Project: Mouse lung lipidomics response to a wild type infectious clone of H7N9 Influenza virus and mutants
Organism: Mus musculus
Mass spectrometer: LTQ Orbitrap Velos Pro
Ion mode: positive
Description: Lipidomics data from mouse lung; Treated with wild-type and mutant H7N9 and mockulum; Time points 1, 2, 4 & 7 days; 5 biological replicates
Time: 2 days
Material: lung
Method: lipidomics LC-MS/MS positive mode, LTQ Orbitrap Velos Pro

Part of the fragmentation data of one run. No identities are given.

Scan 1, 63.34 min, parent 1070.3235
222.8394 : 7;
250.9682 : 9;
266.9603 : 27;
268.9639 : 6;
281.0152 : 34;
297.2166 : 5;
325.1036 : 13;
327.0317 : 7;
341.0370 : 67;
355.1038 : 84;
371.1339 : 81;
415.0688 : 6;
429.1156 : 80;
445.1469 : 100;
445.9702 : 6;
459.3894 : 5;
503.1682 : 18;
519.2805 : 25;
627.6747 : 5;
788.8074 : 5;
817.7686 : 5;
841.7373 : 5;
1010.2644 : 7;
1013.8375 : 5;
1036.1929 : 5;
1052.0687 : 28;
1053.0240 : 14;
1053.8870 : 8

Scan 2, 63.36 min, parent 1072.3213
251.0948 : 11;
269.0555 : 13;
281.1467 : 37;
282.0490 : 19;
283.1443 : 19;
325.2567 : 22;
341.1166 : 55;
342.1383 : 14;
343.1139 : 22;
355.0499 : 100;
356.1567 : 25;
357.1293 : 28;
371.1977 : 75;
372.2281 : 40;
373.2742 : 40;
429.1661 : 47;
430.2684 : 25;
431.2086 : 27;
445.1462 : 79;
446.2246 : 40;
447.1752 : 43;
503.2261 : 18;
519.1788 : 21;
764.6221 : 12;
865.7209 : 11;
1036.4597 : 13;
1054.1288 : 45;
1054.9944 : 24

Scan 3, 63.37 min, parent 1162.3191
267.1413 : 20;
281.0428 : 27;
355.0621 : 43;
357.1082 : 41;
371.1385 : 40;
373.1380 : 24;
429.0770 : 18;
431.1001 : 22;
447.1642 : 22;
521.1519 : 20;
541.3462 : 27;
585.4906 : 15;
792.5331 : 15;
823.6962 : 31;
837.9261 : 21;
905.7319 : 22;
974.9803 : 14;
981.0770 : 14;
999.9886 : 16;
1000.9152 : 16;
1074.1024 : 22;
1101.0441 : 24;
1102.1243 : 36;
1103.2421 : 17;
1104.0654 : 28;
1134.1626 : 19;
1144.0416 : 100;
1144.8881 : 41

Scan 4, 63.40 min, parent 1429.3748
341.0041 : 35;
356.9216 : 31;
373.0654 : 12;
385.9528 : 30;
415.0258 : 28;
468.3129 : 65;
491.0982 : 33;
639.3120 : 100;
826.6433 : 31;
839.9294 : 65;
990.6355 : 47;
1068.0946 : 28;
1090.1053 : 28;
1408.8810 : 42;
1412.3046 : 87

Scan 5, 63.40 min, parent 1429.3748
416.1490 : 28;
711.4376 : 14;
712.6976 : 33;
972.9755 : 100;
1048.2126 : 50;
1127.9797 : 21;
1311.3105 : 72;
1351.8490 : 73;
1367.4049 : 42;
1378.4111 : 34;
1397.4059 : 63

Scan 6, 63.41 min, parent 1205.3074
267.0575 : 30;
281.0499 : 36;
355.1668 : 67;
371.1790 : 100;
373.1516 : 39;
415.0912 : 30;
429.1944 : 77;
430.1330 : 31;
445.0663 : 62;
446.3891 : 89;
478.2093 : 32;
517.4540 : 35;
519.1094 : 39;
603.7849 : 42;
625.6620 : 47;
630.3561 : 29;
638.7762 : 42;
814.1790 : 42;
823.8606 : 63;
847.6240 : 34;
893.6299 : 32;
909.4429 : 42;
957.7123 : 61;
974.1096 : 29;
1062.0966 : 47;
1170.1932 : 38;
1187.9259 : 91;
1188.9791 : 82

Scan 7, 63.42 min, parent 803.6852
184.0116 : 100;
185.0149 : 23;
185.9529 : 7;
546.5850 : 5;
547.5955 : 7;
549.6073 : 5;
661.7755 : 3;
662.7117 : 34;
759.6624 : 11;
760.7151 : 11;
784.7985 : 15;
785.7953 : 26

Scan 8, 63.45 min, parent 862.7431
535.5111 : 13;
547.5237 : 29;
549.5270 : 29;
561.5226 : 67;
563.5245 : 100;
564.5185 : 17;
565.5541 : 11;
574.6129 : 9;
575.5601 : 54;
577.5775 : 31;
589.5411 : 49;
590.5662 : 28;
591.5765 : 64;
603.6024 : 19;
617.6361 : 14;
655.6682 : 13;
677.5804 : 34;
679.6943 : 10;
721.7029 : 20;
775.7223 : 21;
781.8104 : 9;
799.7782 : 33;
802.7837 : 11;
803.6726 : 91;
817.1570 : 12;
817.8013 : 43;
844.8672 : 25;
845.7751 : 40

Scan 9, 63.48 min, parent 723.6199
263.3094 : 14;
323.3802 : 9;
333.3047 : 10;
364.3040 : 15;
365.4046 : 9;
409.3442 : 21;
436.0729 : 9;
439.4925 : 10;
463.0581 : 10;
531.5362 : 9;
579.8454 : 16;
580.7607 : 13;
590.6644 : 11;
593.7390 : 10;
599.6340 : 100;
603.6686 : 10;
608.5518 : 13;
618.7123 : 13;
623.5332 : 13;
625.6958 : 55;
635.4285 : 19;
646.9500 : 10;
663.5087 : 13;
664.5936 : 17;
665.4845 : 27;
678.6266 : 26;
705.6067 : 44;
706.5836 : 34

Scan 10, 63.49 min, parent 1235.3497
355.0935 : 39;
356.1517 : 22;
429.2566 : 35;
602.4052 : 29;
622.4061 : 25;
665.5530 : 22;
811.5885 : 29;
830.0137 : 22;
849.0286 : 24;
875.7450 : 22;
926.8615 : 45;
958.9333 : 37;
968.0299 : 27;
972.7759 : 21;
1048.0856 : 30;
1069.3981 : 21;
1094.3296 : 26;
1135.1801 : 21;
1141.1371 : 46;
1176.1344 : 21;
1177.1427 : 29;
1183.2991 : 20;
1185.8450 : 29;
1186.7415 : 48;
1190.5305 : 27;
1200.5521 : 26;
1217.4034 : 100;
1218.0591 : 30

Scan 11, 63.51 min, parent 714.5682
409.3645 : 13;
410.3849 : 7;
431.3610 : 100;
432.3599 : 53;
433.3713 : 26;
434.3581 : 12;
435.3798 : 5;
436.3568 : 3;
457.3784 : 47;
458.3678 : 27;
575.5813 : 10;
576.6010 : 9;
597.5902 : 50;
598.5500 : 54;
603.6119 : 18;
604.6296 : 22;
625.6200 : 83;
626.5858 : 89;
627.2585 : 4

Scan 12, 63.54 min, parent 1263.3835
266.9552 : 14;
281.1033 : 18;
281.7426 : 7;
325.1367 : 30;
327.1650 : 24;
341.1237 : 29;
342.0119 : 18;
355.1309 : 100;
356.1857 : 22;
357.1922 : 23;
372.3439 : 7;
429.1250 : 76;
430.1539 : 35;
431.1036 : 8;
446.2592 : 30;
495.5151 : 8;
503.2527 : 16;
504.1044 : 33;
505.2243 : 29;
563.2390 : 14;
579.2740 : 11;
755.9901 : 16;
769.5182 : 8;
1052.9910 : 18;
1159.7286 : 6;
1169.1886 : 10;
1186.4058 : 19;
1187.4812 : 34

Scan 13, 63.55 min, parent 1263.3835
281.1459 : 58;
281.8611 : 11;
341.0788 : 20;
342.0698 : 11;
355.1184 : 86;
356.1025 : 91;
359.0848 : 26;
369.1466 : 24;
371.0966 : 15;
429.1672 : 79;
430.2198 : 100;
445.0893 : 59;
504.1134 : 41;
751.8490 : 12;
769.4484 : 43;
894.4043 : 15;
900.7356 : 22;
997.1201 : 10;
1000.7234 : 16;
1036.9819 : 31;
1045.7777 : 13;
1055.8676 : 12;
1093.2643 : 14;
1131.3578 : 16;
1169.4679 : 15;
1186.5032 : 40;
1199.9606 : 27;
1200.5784 : 47

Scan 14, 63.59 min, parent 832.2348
149.0443 : 36;
167.0548 : 9;
184.0725 : 7;
221.0836 : 43;
225.0421 : 21;
239.0941 : 22;
266.9979 : 5;
281.0502 : 35;
285.0087 : 31;
299.0607 : 50;
326.9641 : 3;
341.0168 : 17;
344.9753 : 13;
355.0687 : 100;
359.0274 : 28;
400.9835 : 10;
415.0353 : 21;
418.9940 : 6;
429.0876 : 5

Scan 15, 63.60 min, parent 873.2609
184.0505 : 12;
427.3997 : 5;
535.5455 : 6;
575.5703 : 20;
578.7172 : 12;
589.6692 : 7;
590.6780 : 14;
599.6417 : 39;
615.6249 : 6;
616.5558 : 9;
617.5078 : 7;
687.8193 : 21;
689.8700 : 8;
731.8379 : 12;
732.7328 : 14;
790.6835 : 6;
809.9004 : 7;
812.7998 : 26;
813.7321 : 100;
814.7888 : 39;
815.7571 : 8;
827.7583 : 8;
829.6277 : 22;
831.0043 : 9;
837.7726 : 7;
840.8496 : 15;
854.7764 : 45;
855.9667 : 50

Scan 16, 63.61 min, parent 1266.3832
341.1334 : 30;
343.0548 : 45;
355.0162 : 100;
355.9787 : 24;
357.0574 : 22;
369.0739 : 20;
372.1522 : 21;
374.3156 : 16;
429.0824 : 18;
430.2402 : 91;
431.1424 : 42;
432.1446 : 58;
446.1450 : 27;
447.5186 : 31;
505.1808 : 37;
506.2153 : 36;
771.2782 : 15;
794.9421 : 18;
909.7672 : 32;
1044.2872 : 24;
1113.3986 : 21;
1132.9305 : 26;
1189.4808 : 18;
1202.8104 : 42;
1203.6361 : 81;
1204.5679 : 21;
1231.4241 : 15;
1248.3538 : 32

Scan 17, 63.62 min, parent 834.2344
149.0440 : 58;
167.0543 : 15;
184.0721 : 15;
221.0830 : 59;
222.0834 : 13;
223.0795 : 14;
225.0415 : 30;
239.0935 : 32;
281.0497 : 43;
282.0497 : 15;
283.0469 : 14;
285.0078 : 35;
286.0079 : 13;
287.0049 : 11;
299.0602 : 53;
300.0605 : 20;
301.0573 : 23;
341.0154 : 15;
344.9746 : 11;
355.0679 : 100;
356.0685 : 51;
357.0657 : 64;
359.0269 : 27;
360.0268 : 14;
361.0242 : 18;
415.0342 : 16;
416.0336 : 12;
417.0330 : 19

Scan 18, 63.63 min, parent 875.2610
464.1977 : 6;
549.7523 : 3;
601.6135 : 10;
689.7328 : 6;
698.3694 : 3;
733.7432 : 81;
734.7892 : 50;
748.4872 : 3;
752.8420 : 9;
756.6372 : 3;
815.4921 : 6;
829.9618 : 5;
831.0044 : 4;
831.7063 : 100;
832.7604 : 55;
857.0111 : 3;
857.9950 : 8

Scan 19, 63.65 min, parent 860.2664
355.0899 : 78;
561.4833 : 16;
575.6221 : 20;
576.7725 : 15;
577.5386 : 17;
589.5566 : 21;
602.7490 : 19;
652.7202 : 21;
673.7645 : 21;
674.6080 : 41;
675.6113 : 47;
719.7566 : 16;
747.9149 : 25;
761.6469 : 20;
772.6976 : 36;
773.7242 : 46;
799.9467 : 23;
800.5510 : 43;
801.6604 : 100;
803.3994 : 82;
804.4780 : 64;
814.7725 : 23;
815.7136 : 19;
816.9301 : 39;
817.7762 : 37;
841.8794 : 70;
842.8844 : 28;
843.8907 : 39

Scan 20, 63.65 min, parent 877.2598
184.0397 : 4;
311.3066 : 4;
313.2868 : 3;
547.6383 : 4;
549.6019 : 6;
575.6345 : 8;
577.6079 : 5;
579.5150 : 4;
601.6901 : 4;
603.4076 : 8;
605.5460 : 7;
621.5841 : 4;
639.5573 : 4;
673.6384 : 3;
734.8047 : 4;
735.7092 : 100;
736.7817 : 49;
745.7383 : 3;
813.8442 : 4;
817.7572 : 4;
818.8185 : 4;
831.8184 : 14;
832.8274 : 5;
833.6372 : 24;
834.7539 : 7;
841.8612 : 8;
859.1047 : 11;
859.7399 : 16

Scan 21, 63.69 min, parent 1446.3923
599.4635 : 6;
749.7789 : 12;
826.0125 : 5;
847.6322 : 100;
848.6184 : 5;
849.6243 : 9;
873.7554 : 45;
898.8953 : 17

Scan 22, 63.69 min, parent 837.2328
266.9443 : 5;
267.9495 : 5;
268.9506 : 8;
281.0129 : 10;
282.0136 : 10;
283.0209 : 14;
284.0053 : 9;
343.0607 : 5;
355.0481 : 28;
356.0623 : 39;
357.0249 : 64;
358.0397 : 49;
359.0284 : 26;
360.0596 : 10;
430.0682 : 4;
431.0827 : 9;
432.0898 : 6;
433.1429 : 6;
505.1153 : 8;
506.1067 : 11;
507.1323 : 9;
651.5697 : 11;
652.5883 : 11;
653.7083 : 4;
776.6067 : 7;
777.6533 : 100;
778.6470 : 66;
820.1779 : 9

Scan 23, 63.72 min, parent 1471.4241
599.6136 : 7;
848.5581 : 13;
849.5570 : 5;
852.9404 : 11;
855.3674 : 4;
870.6196 : 9;
873.5387 : 100;
874.2705 : 8;
880.4652 : 4;
897.5048 : 12;
1393.0166 : 7;
1442.7566 : 8

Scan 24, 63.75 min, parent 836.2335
149.0441 : 51;
151.0408 : 18;
221.0831 : 45;
222.0831 : 19;
223.0792 : 30;
225.0414 : 23;
227.0376 : 15;
239.0934 : 24;
241.0899 : 16;
281.0500 : 34;
282.0502 : 20;
283.0470 : 32;
285.0079 : 27;
286.0080 : 16;
287.0050 : 19;
299.0600 : 39;
300.0603 : 24;
301.0569 : 39;
355.0682 : 51;
356.0683 : 54;
357.0657 : 100;
358.0655 : 38;
359.0614 : 23;
361.0237 : 25;
417.0327 : 23;
652.5967 : 69;
653.6012 : 28;
776.5887 : 19

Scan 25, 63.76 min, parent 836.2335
221.0795 : 4;
267.0134 : 9;
267.9890 : 5;
268.9979 : 8;
281.0759 : 15;
282.0786 : 14;
283.0447 : 19;
284.1251 : 9;
343.0689 : 6;
355.0964 : 55;
356.0910 : 54;
357.1152 : 100;
358.1092 : 43;
359.1013 : 26;
430.1737 : 6;
431.2343 : 11;
432.1197 : 5;
433.1778 : 5;
504.1738 : 5;
505.2233 : 14;
506.1646 : 10;
507.1747 : 10;
580.2134 : 4;
651.6280 : 8;
776.6753 : 82;
777.7021 : 38;
818.3408 : 4;
819.3462 : 7

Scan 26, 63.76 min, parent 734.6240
184.0461 : 19;
435.3974 : 61;
437.4188 : 57;
601.5935 : 100;
629.6251 : 6;
699.6790 : 7;
717.6720 : 60

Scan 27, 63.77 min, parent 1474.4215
319.3783 : 4;
573.5917 : 12;
574.6584 : 5;
575.5457 : 5;
599.5626 : 54;
601.6021 : 43;
848.5955 : 5;
849.4122 : 9;
855.4956 : 7;
873.6077 : 71;
874.5170 : 24;
875.6390 : 100;
901.6554 : 11;
1419.4094 : 8

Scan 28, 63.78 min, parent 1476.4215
343.1743 : 6;
599.7186 : 7;
600.7374 : 16;
601.5789 : 23;
602.6776 : 23;
847.5692 : 6;
848.8217 : 7;
851.6436 : 15;
873.6045 : 20;
874.5779 : 49;
875.5261 : 26;
876.6398 : 100;
877.6093 : 40;
902.7319 : 5;
1162.0928 : 7;
1476.4260 : 5

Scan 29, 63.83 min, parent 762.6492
184.0044 : 100;
464.3794 : 4;
465.4462 : 3;
577.5433 : 8;
601.5237 : 4;
621.6398 : 10;
663.4469 : 13;
744.7168 : 5;
745.6630 : 11;
762.6447 : 7

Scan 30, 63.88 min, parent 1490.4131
597.5096 : 59;
717.7729 : 31;
816.7877 : 42;
874.6359 : 52;
891.6976 : 18;
1045.2792 : 45;
1209.7297 : 100;
1428.8821 : 44;
1432.4640 : 38;
1472.0179 : 12;
1474.6217 : 21
